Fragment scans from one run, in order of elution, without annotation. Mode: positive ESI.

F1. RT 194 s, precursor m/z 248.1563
84.0877 [15] 91.0607 [11] 107.0560 [15] 112.1187 [28] 113.0768 [14] 120.0631 [11] 155.1234 [63] 210.0713 [19] 225.0956 [100] 226.0980 [14]

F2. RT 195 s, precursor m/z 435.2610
86.1039 [82] 129.1086 [40] 185.1702 [78] 199.1125 [87] 204.1386 [61] 227.1066 [100] 285.1052 [55] 318.1810 [47] 329.1869 [30] 431.2626 [30]

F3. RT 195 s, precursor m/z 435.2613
70.0731 [32] 86.1035 [100] 129.1087 [39] 185.1697 [66] 199.1123 [83] 204.1387 [70] 227.1070 [86] 285.1039 [45] 301.1545 [35] 318.1815 [56]

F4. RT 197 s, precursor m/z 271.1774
84.0882 [17] 107.0556 [100] 112.1183 [44] 113.0779 [11] 135.0506 [15] 150.0730 [53] 155.1231 [54] 163.0809 [18] 165.0963 [18] 191.0751 [42]

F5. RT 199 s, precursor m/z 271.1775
84.0881 [19] 107.0556 [100] 112.1184 [43] 135.0495 [17] 150.0737 [62] 151.0792 [11] 155.1236 [52] 163.0800 [20] 165.0967 [22] 191.0757 [52]

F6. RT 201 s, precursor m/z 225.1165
91.0619 [42] 105.0755 [20] 119.0919 [100] 133.1069 [34] 134.0657 [14] 137.1026 [62] 162.0609 [46] 163.0631 [86] 174.9892 [20] 184.9737 [19]

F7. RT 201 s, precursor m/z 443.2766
107.0557 [10] 205.1387 [17] 206.1225 [100] 207.1256 [13] 220.1378 [7] 276.2113 [14] 277.1958 [17] 294.2219 [12] 425.2471 [9] 443.2760 [10]

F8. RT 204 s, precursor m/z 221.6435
72.0898 [5] 105.0513 [5] 107.0557 [100] 108.0581 [7] 116.0566 [7] 134.0651 [11] 144.0501 [12] 162.0605 [73] 163.0634 [8] 206.1228 [25]

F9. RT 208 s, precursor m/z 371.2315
70.0735 [21] 86.1034 [42] 110.0772 [100] 111.0615 [20] 120.0871 [32] 143.1241 [31] 153.0717 [49] 181.0667 [16] 217.1385 [93] 245.1328 [41]

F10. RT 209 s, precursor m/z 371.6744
70.0734 [21] 86.1037 [23] 110.0776 [100] 120.0870 [31] 142.0375 [13] 153.0716 [47] 171.0278 [15] 181.0660 [18] 217.1381 [85] 245.1329 [40]

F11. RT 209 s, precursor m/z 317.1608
86.1035 [16] 120.0881 [8] 132.0868 [6] 159.0972 [10] 162.0609 [10] 175.0917 [6] 245.1405 [100] 246.1438 [10] 282.0313 [6] 317.1607 [88]

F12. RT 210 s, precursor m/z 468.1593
86.1044 [2] 137.0650 [4] 206.1218 [10] 236.1319 [10] 277.1960 [2] 307.2050 [2] 352.0787 [2] 410.1172 [2] 455.2577 [2] 468.1591 [100]

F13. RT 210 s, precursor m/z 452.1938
86.1046 [8] 120.0872 [8] 188.0402 [12] 215.1297 [9] 239.1803 [21] 260.0607 [13] 273.1699 [19] 299.1864 [60] 300.1901 [11] 452.1938 [100]

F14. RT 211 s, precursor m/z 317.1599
84.0886 [13] 86.1036 [20] 110.0769 [11] 120.0871 [24] 158.1224 [15] 159.0971 [14] 162.0612 [17] 245.1402 [100] 271.1132 [18] 317.1603 [83]

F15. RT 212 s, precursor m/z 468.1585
86.1029 [4] 107.0554 [4] 120.0857 [5] 137.0648 [6] 159.0968 [4] 206.1222 [33] 236.1328 [14] 250.1476 [6] 455.2566 [15] 468.1592 [100]

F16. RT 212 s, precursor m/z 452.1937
86.1037 [15] 100.0827 [14] 120.0870 [20] 126.0967 [13] 146.0873 [53] 239.1800 [31] 259.1694 [22] 273.1713 [22] 299.1864 [49] 452.1942 [100]

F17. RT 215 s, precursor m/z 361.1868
84.0888 [3] 86.1037 [4] 110.0775 [3] 120.0861 [5] 149.0637 [4] 209.0860 [3] 289.1668 [100] 290.1684 [11] 291.1771 [3] 361.1865 [81]

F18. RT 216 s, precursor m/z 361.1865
86.1029 [2] 110.0764 [3] 120.0883 [3] 129.1077 [2] 137.0636 [4] 209.0900 [2] 289.1660 [100] 290.1695 [14] 303.1842 [2] 361.1862 [67]

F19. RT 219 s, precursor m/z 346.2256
85.0358 [99] 86.1041 [51] 137.0652 [54] 139.1171 [41] 144.1073 [37] 163.0827 [35] 175.0808 [44] 189.0967 [60] 241.1472 [100] 346.2264 [67]

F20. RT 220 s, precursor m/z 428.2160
70.0730 [15] 86.1035 [49] 101.0774 [15] 110.0776 [100] 120.0870 [32] 208.1120 [15] 216.1282 [18] 217.1379 [74] 232.0793 [29] 245.1328 [52]

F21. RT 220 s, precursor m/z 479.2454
116.0766 [32] 120.0868 [37] 126.0278 [13] 175.1174 [13] 187.1491 [100] 193.1268 [16] 215.1431 [26] 263.1431 [32] 354.2303 [36] 479.2457 [46]

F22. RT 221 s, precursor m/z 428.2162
70.0736 [15] 86.1039 [48] 110.0777 [100] 120.0868 [36] 216.1283 [22] 217.1379 [74] 218.1416 [17] 232.0802 [29] 245.1327 [48] 273.1275 [20]

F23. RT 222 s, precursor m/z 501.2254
86.1040 [24] 120.0873 [23] 148.0102 [100] 177.0595 [30] 236.1318 [34] 317.1402 [25] 442.1530 [26] 498.2805 [30] 499.2586 [27] 501.2279 [49]

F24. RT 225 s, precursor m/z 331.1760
84.0883 [2] 86.1038 [1] 107.0570 [1] 146.0653 [2] 201.1131 [2] 228.0549 [1] 259.1557 [100] 260.1590 [9] 261.1608 [1] 331.1767 [93]

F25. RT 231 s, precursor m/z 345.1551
72.0896 [6] 86.1031 [10] 137.0645 [8] 166.0892 [6] 215.1308 [7] 273.1347 [98] 274.1368 [6] 287.1483 [11] 309.0957 [6] 345.1558 [100]

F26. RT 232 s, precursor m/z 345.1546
86.0997 [7] 105.0777 [7] 107.0546 [9] 131.0916 [7] 137.0673 [11] 166.0910 [8] 273.1350 [100] 274.1399 [8] 287.1508 [12] 345.1549 [88]

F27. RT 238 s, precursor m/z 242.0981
94.0473 [7] 107.0560 [11] 122.0427 [13] 137.0653 [100] 138.0702 [8] 160.9964 [20] 179.0058 [27] 197.0176 [46] 215.0280 [25] 229.0917 [10]

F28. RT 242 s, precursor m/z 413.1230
120.0864 [13] 131.0759 [16] 137.0655 [11] 147.1208 [10] 228.0510 [12] 391.0984 [11] 393.2266 [18] 395.2438 [12] 411.2376 [100] 413.1227 [89]

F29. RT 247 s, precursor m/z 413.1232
137.0655 [8] 145.0339 [13] 147.0488 [13] 149.0664 [7] 177.0589 [19] 235.0630 [12] 393.2256 [11] 395.2436 [8] 411.2389 [100] 413.1229 [73]

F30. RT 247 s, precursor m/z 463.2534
104.0592 [9] 110.0773 [20] 120.0874 [12] 133.0380 [13] 150.0630 [16] 156.0826 [31] 344.1763 [14] 391.2329 [97] 392.2359 [24] 463.2533 [100]

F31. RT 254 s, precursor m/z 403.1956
107.0922 [2] 273.1328 [2] 273.1719 [10] 331.1762 [100] 332.1792 [19] 333.1806 [2] 345.1918 [11] 346.2014 [2] 357.1628 [2] 403.1969 [87]

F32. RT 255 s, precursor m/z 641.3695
84.0877 [29] 231.1567 [85] 259.1520 [90] 284.1648 [74] 345.1472 [56] 358.2188 [28] 522.2478 [41] 542.2523 [100] 543.2571 [23] 641.3676 [55]

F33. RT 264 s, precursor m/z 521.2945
126.0280 [2] 180.1080 [2] 235.1738 [3] 378.1552 [4] 396.2801 [6] 397.2787 [2] 449.2741 [47] 450.2780 [13] 519.2892 [3] 521.2956 [100]

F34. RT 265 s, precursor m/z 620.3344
206.1225 [100] 277.1954 [79] 454.2730 [78] 455.2707 [31] 466.2377 [49] 472.2835 [69] 484.2509 [29] 502.2614 [31] 520.2723 [32] 620.3347 [28]

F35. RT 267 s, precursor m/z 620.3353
206.1223 [58] 277.1951 [39] 454.2737 [36] 466.2369 [100] 467.2427 [56] 472.2831 [34] 484.2517 [36] 502.2639 [35] 520.2708 [39] 591.3224 [39]

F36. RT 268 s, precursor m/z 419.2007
209.0751 [14] 249.1064 [29] 273.1713 [48] 307.1453 [25] 345.1928 [100] 346.1983 [20] 347.1801 [58] 348.1826 [14] 417.2121 [79] 419.2014 [60]

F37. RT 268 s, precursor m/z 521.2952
120.0883 [5] 137.0651 [7] 180.1070 [7] 425.2093 [6] 443.2318 [5] 449.2745 [48] 450.2824 [15] 519.2944 [11] 519.3261 [12] 521.2963 [100]

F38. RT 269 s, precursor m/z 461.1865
137.0657 [17] 228.0520 [16] 304.1936 [15] 364.1425 [16] 373.1484 [17] 384.1582 [10] 393.1610 [12] 459.2383 [8] 459.2801 [11] 461.1861 [100]

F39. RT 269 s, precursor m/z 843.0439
72.0891 [28] 86.1035 [41] 87.0621 [33] 129.1084 [68] 136.0813 [100] 214.1231 [26] 244.1697 [39] 833.7112 [34] 834.3791 [25] 843.0482 [77]

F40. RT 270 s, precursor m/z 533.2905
126.0284 [33] 144.1084 [13] 247.1761 [23] 372.1902 [12] 407.2933 [15] 408.2781 [65] 409.2784 [16] 531.2897 [18] 531.3227 [16] 533.2924 [100]

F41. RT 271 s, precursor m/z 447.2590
110.0783 [4] 134.0336 [3] 137.0654 [3] 140.1129 [3] 351.1883 [3] 375.2385 [100] 376.2414 [24] 377.2430 [3] 445.2597 [4] 447.2595 [99]

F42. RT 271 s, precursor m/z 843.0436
86.1033 [41] 87.0624 [35] 129.1082 [49] 136.0814 [100] 184.0771 [23] 214.1231 [27] 244.1704 [32] 833.7130 [26] 834.0475 [31] 843.0453 [66]

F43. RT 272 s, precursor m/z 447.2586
110.0779 [2] 134.0327 [2] 140.1135 [2] 156.0821 [2] 351.1880 [2] 375.2377 [100] 376.2419 [23] 377.2429 [2] 445.2645 [3] 447.2585 [89]

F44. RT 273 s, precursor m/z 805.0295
86.1035 [61] 129.1077 [73] 136.0816 [100] 795.3653 [43] 795.7000 [66] 796.0358 [42] 796.3707 [39] 802.4532 [75] 802.9590 [67] 803.4537 [43]

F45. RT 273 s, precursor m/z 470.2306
110.0773 [12] 156.0827 [13] 225.1624 [9] 287.1464 [8] 345.1480 [100] 346.1515 [20] 347.1591 [14] 351.1888 [12] 369.1985 [12] 468.3081 [29]

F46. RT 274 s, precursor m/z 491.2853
149.1015 [4] 247.0921 [4] 333.1790 [4] 351.1882 [12] 369.1989 [13] 387.2085 [5] 419.2648 [79] 420.2668 [19] 489.3164 [6] 491.2852 [100]

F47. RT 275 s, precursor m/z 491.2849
120.0889 [2] 149.1009 [2] 180.1071 [2] 351.1895 [6] 369.1992 [6] 419.2647 [79] 420.2673 [19] 421.2682 [3] 489.3217 [3] 491.2862 [100]

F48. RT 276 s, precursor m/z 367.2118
107.0551 [8] 126.0279 [7] 133.1066 [7] 137.0639 [6] 147.1214 [6] 263.0895 [13] 347.1966 [8] 365.1649 [8] 365.2004 [11] 367.2119 [100]

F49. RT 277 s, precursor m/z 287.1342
85.0356 [52] 133.1069 [10] 144.1080 [29] 145.1091 [12] 147.1234 [13] 162.1189 [66] 163.9731 [29] 181.9843 [98] 199.9945 [100] 218.0043 [30]

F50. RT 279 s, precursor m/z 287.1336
85.0366 [44] 105.0775 [14] 133.1053 [14] 162.1181 [44] 163.9747 [28] 181.9847 [58] 199.9956 [100] 214.1162 [14] 218.0050 [28] 223.1248 [19]

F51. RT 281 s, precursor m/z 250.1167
134.0524 [38] 135.0536 [3] 152.0618 [5] 165.0293 [15] 167.0313 [5] 182.0548 [100] 183.0579 [6] 184.0509 [4] 194.0552 [5] 250.1180 [4]

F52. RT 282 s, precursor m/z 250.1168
109.0582 [3] 134.0521 [37] 135.0556 [2] 152.0620 [5] 165.0282 [14] 167.0316 [6] 182.0551 [100] 183.0570 [6] 194.0541 [8] 250.1179 [4]

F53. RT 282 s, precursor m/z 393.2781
121.1077 [84] 131.0918 [62] 147.0871 [90] 183.1227 [64] 201.0966 [100] 271.1718 [88] 328.2321 [84] 357.2573 [84] 375.2657 [85] 377.2323 [97]

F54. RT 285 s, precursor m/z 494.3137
204.0695 [30] 245.1585 [25] 258.1898 [24] 287.1686 [47] 312.1999 [100] 313.1875 [47] 330.2099 [63] 331.2159 [26] 376.2168 [27] 491.2864 [33]

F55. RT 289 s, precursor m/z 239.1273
115.0130 [20] 125.0602 [24] 133.0228 [38] 134.0658 [26] 151.0335 [25] 154.0814 [100] 174.0961 [83] 191.0642 [22] 203.1184 [36] 209.0742 [22]

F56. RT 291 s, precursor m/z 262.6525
105.0763 [53] 107.0915 [51] 119.0910 [41] 145.1064 [48] 170.0829 [72] 177.0909 [49] 196.0997 [47] 203.0635 [60] 217.0791 [34] 224.1293 [100]

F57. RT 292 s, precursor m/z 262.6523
97.9742 [41] 105.0770 [61] 107.0918 [55] 119.0917 [43] 145.1065 [51] 169.0753 [42] 170.0830 [90] 203.0630 [46] 217.0796 [43] 224.1292 [100]

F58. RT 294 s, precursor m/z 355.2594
95.0927 [32] 107.0915 [26] 119.0919 [26] 133.1066 [31] 135.1233 [34] 145.1058 [65] 147.1223 [43] 159.1239 [67] 185.1382 [28] 353.2314 [100]

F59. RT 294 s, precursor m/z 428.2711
107.0923 [39] 147.1221 [32] 159.1223 [31] 161.1384 [33] 247.1741 [34] 261.1881 [31] 353.2514 [29] 355.2647 [100] 373.2775 [65] 411.2215 [67]

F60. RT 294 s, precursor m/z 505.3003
355.2671 [4] 409.1849 [2] 427.1942 [2] 433.2797 [43] 434.2820 [10] 435.2860 [2] 447.2957 [5] 483.2630 [2] 503.3055 [4] 505.3002 [100]

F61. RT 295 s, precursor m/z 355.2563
107.0911 [18] 119.0920 [21] 133.1068 [21] 145.1061 [19] 147.1220 [22] 159.1219 [23] 185.1368 [15] 213.1689 [28] 353.2321 [41] 355.2540 [100]

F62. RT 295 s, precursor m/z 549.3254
381.3184 [2] 455.3159 [3] 463.2039 [2] 477.3055 [35] 478.3100 [10] 479.3119 [2] 546.3127 [2] 546.3524 [1] 547.3605 [11] 549.3259 [100]

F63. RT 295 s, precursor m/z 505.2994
133.1066 [3] 147.1229 [2] 355.2669 [5] 427.1946 [2] 433.2795 [32] 434.2846 [7] 447.2944 [8] 448.2974 [2] 503.2933 [5] 505.2990 [100]

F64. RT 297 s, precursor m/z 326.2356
86.1037 [49] 93.0760 [16] 107.0922 [18] 132.1073 [30] 133.1072 [41] 135.1227 [25] 149.1380 [22] 159.1224 [16] 177.1326 [16] 324.2352 [100]

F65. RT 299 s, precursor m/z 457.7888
85.0366 [11] 109.1070 [7] 149.1014 [15] 159.1240 [8] 279.2375 [8] 355.2636 [10] 389.2524 [100] 390.2554 [9] 431.2648 [8] 447.2423 [11]

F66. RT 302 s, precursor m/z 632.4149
159.1230 [15] 355.2664 [100] 356.2702 [28] 373.2768 [40] 445.2288 [14] 447.2446 [43] 465.2561 [47] 466.2574 [15] 481.2491 [22] 632.4155 [44]

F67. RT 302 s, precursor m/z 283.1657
159.1229 [16] 161.1381 [13] 187.1102 [15] 196.1160 [14] 200.1190 [21] 206.1197 [36] 215.1251 [64] 224.1301 [100] 233.1349 [33] 269.1103 [14]

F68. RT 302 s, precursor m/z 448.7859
159.1227 [17] 161.1383 [16] 355.2670 [60] 356.2694 [19] 411.2254 [19] 427.2200 [11] 429.2346 [39] 430.2373 [14] 445.2286 [31] 447.2453 [100]

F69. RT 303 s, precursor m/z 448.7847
147.1225 [14] 159.1229 [28] 161.1384 [13] 355.2667 [68] 356.2698 [17] 411.2244 [15] 427.2201 [17] 429.2359 [42] 445.2282 [39] 447.2455 [100]

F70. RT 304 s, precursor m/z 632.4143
353.2511 [13] 355.2672 [100] 356.2698 [24] 373.2775 [31] 445.2283 [24] 447.2445 [27] 463.2398 [19] 465.2564 [39] 481.2505 [38] 632.4142 [21]

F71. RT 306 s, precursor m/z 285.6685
145.1067 [12] 159.1224 [18] 187.1114 [12] 197.1122 [13] 200.1177 [13] 206.1186 [42] 215.1243 [81] 224.1295 [100] 233.1340 [35] 269.1097 [13]

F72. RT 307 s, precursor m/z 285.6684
95.0925 [13] 105.0764 [11] 159.1214 [14] 196.0984 [14] 200.1196 [12] 206.1190 [32] 215.1241 [65] 224.1296 [100] 233.1343 [30] 269.1101 [10]

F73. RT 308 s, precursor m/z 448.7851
147.1229 [5] 159.1224 [10] 355.2670 [24] 356.2694 [6] 411.2245 [7] 429.2336 [27] 430.2380 [8] 446.2828 [8] 446.7820 [5] 447.2447 [100]

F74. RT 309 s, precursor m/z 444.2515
122.0663 [21] 138.0972 [100] 139.0996 [13] 140.1128 [17] 207.1543 [17] 251.1803 [49] 252.1832 [11] 355.2655 [14] 429.2338 [15] 444.2536 [23]

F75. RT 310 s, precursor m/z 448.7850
124.0826 [6] 147.1225 [7] 159.1230 [12] 355.2652 [24] 356.2699 [8] 411.2234 [9] 429.2339 [32] 430.2375 [8] 446.2810 [8] 447.2439 [100]

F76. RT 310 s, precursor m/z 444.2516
122.0658 [16] 124.0823 [11] 138.0973 [100] 140.1130 [15] 207.1539 [16] 251.1796 [46] 252.1827 [10] 355.2676 [11] 429.2332 [14] 444.2551 [17]

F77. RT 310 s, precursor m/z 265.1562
105.0773 [34] 107.0919 [24] 131.0919 [32] 133.1073 [26] 157.1069 [26] 159.1231 [34] 206.1190 [62] 215.1243 [84] 224.1292 [100] 233.1347 [36]

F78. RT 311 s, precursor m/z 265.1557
105.0760 [32] 107.0918 [29] 119.0904 [30] 145.1068 [26] 159.1213 [38] 193.0440 [25] 206.1193 [46] 215.1253 [94] 224.1289 [100] 233.1339 [27]

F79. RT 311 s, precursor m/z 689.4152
84.0882 [45] 100.1190 [34] 157.1398 [86] 185.1338 [85] 187.1123 [100] 284.2001 [34] 337.1895 [44] 355.2647 [34] 450.2719 [44] 468.2847 [39]

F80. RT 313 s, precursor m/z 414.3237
85.0356 [83] 95.0921 [11] 107.0916 [7] 144.1079 [19] 147.1223 [8] 161.1387 [7] 175.1528 [7] 217.2008 [9] 221.1588 [12] 414.3243 [100]

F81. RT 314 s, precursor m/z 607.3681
168.1064 [2] 180.1068 [1] 289.1606 [2] 355.2630 [2] 480.2485 [2] 485.2570 [3] 535.3463 [19] 536.3477 [5] 605.3388 [1] 607.3675 [100]

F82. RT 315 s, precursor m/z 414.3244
85.0361 [67] 118.0918 [12] 119.0921 [10] 121.1063 [12] 133.1089 [11] 144.1082 [11] 145.1075 [11] 147.1237 [11] 221.1580 [12] 414.3254 [100]

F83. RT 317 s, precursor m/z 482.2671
158.1029 [6] 176.1123 [19] 188.1483 [7] 245.1694 [5] 289.1953 [18] 317.1830 [21] 335.1929 [100] 336.1972 [15] 353.2034 [79] 354.2065 [14]

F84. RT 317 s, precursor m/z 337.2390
85.0355 [6] 123.0519 [6] 128.9898 [6] 147.0020 [7] 149.0648 [7] 163.0798 [6] 317.1835 [13] 318.1932 [6] 319.2295 [6] 335.1931 [100]

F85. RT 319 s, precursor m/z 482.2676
176.1122 [12] 188.1482 [4] 241.1597 [6] 289.1943 [8] 317.1824 [18] 335.1930 [100] 336.1950 [15] 337.1959 [4] 353.2039 [85] 354.2071 [13]

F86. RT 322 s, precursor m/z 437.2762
204.1809 [91] 267.2104 [85] 276.1998 [60] 317.1823 [32] 335.1919 [100] 339.2300 [38] 353.2046 [73] 355.2654 [70] 356.2714 [22] 409.1841 [29]

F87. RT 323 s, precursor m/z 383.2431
121.1074 [10] 151.0813 [21] 163.0798 [13] 275.2054 [12] 346.2769 [27] 350.3082 [50] 351.3087 [8] 363.3051 [20] 367.3344 [24] 383.2427 [100]

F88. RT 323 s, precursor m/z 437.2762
149.1019 [20] 204.1792 [70] 267.2110 [92] 276.1990 [59] 317.1801 [27] 335.1918 [100] 339.2313 [46] 353.2007 [57] 355.2675 [61] 356.2693 [21]

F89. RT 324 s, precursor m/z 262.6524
105.0762 [24] 107.0917 [23] 147.1236 [16] 170.0826 [30] 196.1005 [19] 203.0635 [19] 206.1191 [33] 215.1231 [28] 224.1293 [100] 233.1343 [33]

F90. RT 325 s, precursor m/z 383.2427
72.0895 [11] 151.0800 [21] 163.0815 [14] 275.2038 [12] 292.2316 [13] 346.2752 [36] 350.3085 [33] 363.3034 [32] 367.3339 [22] 383.2437 [100]

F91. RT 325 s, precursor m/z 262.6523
105.0765 [17] 107.0906 [19] 131.0910 [18] 169.0743 [23] 170.0829 [26] 196.0975 [21] 206.1194 [28] 215.1239 [30] 224.1288 [100] 233.1350 [31]

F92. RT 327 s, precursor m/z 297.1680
123.0498 [100] 124.0530 [17] 134.0652 [14] 153.0736 [26] 154.0815 [52] 174.0964 [80] 191.0638 [15] 203.1169 [71] 209.0741 [19] 232.1370 [25]

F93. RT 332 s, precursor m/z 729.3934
100.1190 [24] 199.1489 [15] 227.1436 [24] 326.2127 [8] 554.2466 [4] 565.8041 [7] 566.3036 [6] 566.8009 [4] 622.3476 [4] 729.3936 [100]

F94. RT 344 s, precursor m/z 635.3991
337.2371 [1] 563.3788 [20] 564.3816 [6] 565.3876 [1] 635.3993 [100]

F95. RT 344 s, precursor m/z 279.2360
81.0778 [54] 95.0925 [58] 105.0765 [39] 107.0918 [41] 109.1077 [57] 135.1224 [39] 147.1217 [59] 161.1387 [47] 225.1363 [100] 271.1245 [39]

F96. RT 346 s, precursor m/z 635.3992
337.2382 [1] 563.3782 [23] 564.3817 [7] 565.3823 [1] 635.3990 [100]

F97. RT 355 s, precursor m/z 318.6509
107.0925 [16] 109.1080 [16] 147.1228 [13] 202.0226 [15] 220.0295 [16] 238.0414 [20] 246.0122 [13] 256.0535 [25] 264.0223 [44] 282.0332 [100]

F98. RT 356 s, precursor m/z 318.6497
105.0765 [15] 147.1232 [15] 210.0486 [12] 220.0338 [12] 238.0434 [24] 246.0124 [12] 256.0532 [22] 264.0209 [31] 282.0335 [100] 300.0444 [20]

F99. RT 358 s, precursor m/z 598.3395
146.0659 [7] 162.0607 [100] 163.0640 [11] 190.0549 [48] 208.0655 [83] 209.0688 [11] 337.2563 [14] 355.2666 [58] 356.2693 [14] 462.2698 [18]

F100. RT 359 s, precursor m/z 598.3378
162.0601 [100] 163.0628 [11] 190.0547 [51] 208.0650 [85] 209.0692 [9] 337.2554 [22] 355.2656 [49] 356.2693 [18] 462.2684 [37] 463.2744 [9]

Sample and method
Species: Mus musculus
Mass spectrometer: impact
Health: Chagas disease (infected)
Latitude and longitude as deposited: 32.84 N, 117.26 W
Material: feces
Extract: 50% methanol
Method: LC-MS C18 positive ESI, maXis Impact
Time: day 24 post-infection
Treatment: Trypanosoma cruzi infection (CL+Luc)
Infection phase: post
Keywords: Chagas, fecal, Trypanosoma cruzi
Repository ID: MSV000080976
